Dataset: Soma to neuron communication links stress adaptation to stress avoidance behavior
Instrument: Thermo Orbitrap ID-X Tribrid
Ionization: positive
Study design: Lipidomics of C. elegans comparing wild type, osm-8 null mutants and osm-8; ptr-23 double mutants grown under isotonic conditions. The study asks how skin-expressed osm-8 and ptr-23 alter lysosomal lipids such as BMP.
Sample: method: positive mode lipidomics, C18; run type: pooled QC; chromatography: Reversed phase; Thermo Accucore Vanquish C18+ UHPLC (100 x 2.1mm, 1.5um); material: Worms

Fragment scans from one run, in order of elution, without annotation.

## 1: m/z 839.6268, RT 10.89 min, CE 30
strong (>30%): 184.0728
medium (5-30%): 200.1485 251.7826 327.2862 416.1768 611.5035

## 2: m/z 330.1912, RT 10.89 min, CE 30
strong (>30%): 50.7010 54.5006 57.4373 64.6657 76.5312 105.7942 113.0188 137.5561

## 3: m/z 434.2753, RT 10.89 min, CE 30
strong (>30%): 88.1124 88.9596 124.6734

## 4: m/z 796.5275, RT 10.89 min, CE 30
strong (>30%): 184.0734
weak (<5%): 86.0963

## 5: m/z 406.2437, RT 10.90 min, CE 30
strong (>30%): 57.0023 169.8210 199.9514 302.1826

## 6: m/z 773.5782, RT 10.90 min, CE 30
strong (>30%): 184.0732 185.0765 633.4868
medium (5-30%): 86.0963 120.9662 164.0088 186.0785 611.5013 731.4639
weak (<5%): 182.1567

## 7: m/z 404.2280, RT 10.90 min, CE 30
strong (>30%): 240.2653 250.9860 283.3066 346.7504 380.7139

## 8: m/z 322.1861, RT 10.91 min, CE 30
strong (>30%): 71.5897 77.1309 144.6020 160.8766

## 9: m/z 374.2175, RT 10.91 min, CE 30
strong (>30%): 52.0905 62.0097 62.4740 64.3727 93.2923 369.6171

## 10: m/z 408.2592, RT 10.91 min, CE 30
strong (>30%): 55.4714 57.9220 108.5275 293.0760 372.2508

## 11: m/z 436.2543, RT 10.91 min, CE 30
strong (>30%): 145.6489 149.0238 167.0346 296.5875
medium (5-30%): 57.4502 107.3875 130.3159 287.5462 314.0416

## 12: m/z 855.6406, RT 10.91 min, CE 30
strong (>30%): 146.9819 184.0731 673.5173
medium (5-30%): 313.0528 410.4158

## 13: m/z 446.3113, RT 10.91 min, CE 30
strong (>30%): 53.5478 68.5226 79.5739 97.0547 97.7816 111.1178 111.5280 114.4669 141.0070 191.5991 206.2756

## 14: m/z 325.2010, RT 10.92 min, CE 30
strong (>30%): 64.8655 118.6835 189.2930

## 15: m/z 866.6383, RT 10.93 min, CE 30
strong (>30%): 184.0732
medium (5-30%): 808.5866

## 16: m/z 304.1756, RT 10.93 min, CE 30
strong (>30%): 64.4499 65.3218 114.8055 120.3674 151.5534

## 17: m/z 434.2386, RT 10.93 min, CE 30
strong (>30%): 74.9945 86.0259 186.1279 220.1260

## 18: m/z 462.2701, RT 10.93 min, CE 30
strong (>30%): 67.6993 72.1111 79.7537 88.1118 89.2665 111.1631 141.1559 376.5191

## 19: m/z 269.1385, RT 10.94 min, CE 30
strong (>30%): 51.0637 96.9447 137.0087 180.8924

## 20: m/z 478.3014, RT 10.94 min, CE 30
strong (>30%): 58.9234 88.1121 126.9075 171.9218
medium (5-30%): 246.7908

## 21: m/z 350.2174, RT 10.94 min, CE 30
strong (>30%): 69.1547 69.4128 85.1162 141.5174 181.1870 343.2413

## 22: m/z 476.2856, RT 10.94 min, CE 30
strong (>30%): 56.6598 59.9868 67.2052 69.1263 71.0411 72.3933 147.1192 190.6114

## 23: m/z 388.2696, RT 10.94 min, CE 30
strong (>30%): 71.4568 88.1118 124.2261 203.2565 330.0654

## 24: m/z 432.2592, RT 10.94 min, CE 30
strong (>30%): 57.0531 71.0490 123.1508 174.1252 339.1713

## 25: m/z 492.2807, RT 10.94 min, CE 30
strong (>30%): 63.9221 104.0565 126.7138 171.7352 404.2956

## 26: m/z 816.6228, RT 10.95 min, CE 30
strong (>30%): 184.0733
weak (<5%): 105.4002 633.4872

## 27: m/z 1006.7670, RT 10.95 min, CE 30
strong (>30%): 184.1696 340.3219 1006.7662
medium (5-30%): 111.8638 123.1171 166.1595 202.1070 302.1964 385.2727 623.4935 705.5790 906.6752
weak (<5%): 225.7668 299.2270 324.2112 356.8383 373.3802

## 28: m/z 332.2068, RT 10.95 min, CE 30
strong (>30%): 84.8233 88.8621 93.2298 226.1453 268.8396

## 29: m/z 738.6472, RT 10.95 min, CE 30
strong (>30%): 184.0730
medium (5-30%): 184.0526
weak (<5%): 185.1046 252.2177 294.2610 320.8094 470.6644

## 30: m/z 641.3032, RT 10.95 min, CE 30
strong (>30%): 123.6415 142.4211 164.1138

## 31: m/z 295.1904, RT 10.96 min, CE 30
strong (>30%): 60.8924 119.9135 130.1420 156.6230 210.4384

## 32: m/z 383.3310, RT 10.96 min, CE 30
strong (>30%): 383.3302
medium (5-30%): 52.3337 59.9944 69.2624 155.5299 202.4072

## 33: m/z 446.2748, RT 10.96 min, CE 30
strong (>30%): 70.0442 88.1121 99.9719 331.7722 354.0821

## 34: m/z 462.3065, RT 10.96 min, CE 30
strong (>30%): 52.4695 88.1124 105.0775 133.3375

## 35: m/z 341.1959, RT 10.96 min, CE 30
strong (>30%): 185.2296 213.9554 295.7393 317.6801

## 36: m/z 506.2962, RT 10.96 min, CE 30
strong (>30%): 64.7680 67.0611 68.3090 95.5412 99.0441 104.7273 111.7905 225.4264

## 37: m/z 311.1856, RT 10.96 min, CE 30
strong (>30%): 53.2711 60.6950 90.0562 149.0002 242.5425

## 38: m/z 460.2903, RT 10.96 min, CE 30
strong (>30%): 50.5376 156.8576 159.0645 375.3595

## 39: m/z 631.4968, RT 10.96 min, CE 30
strong (>30%): 474.3124 530.3754 586.4398
medium (5-30%): 170.0419 418.2507 475.3175 531.3784

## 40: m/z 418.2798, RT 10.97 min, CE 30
strong (>30%): 88.1123 178.0123 315.3780 379.7322
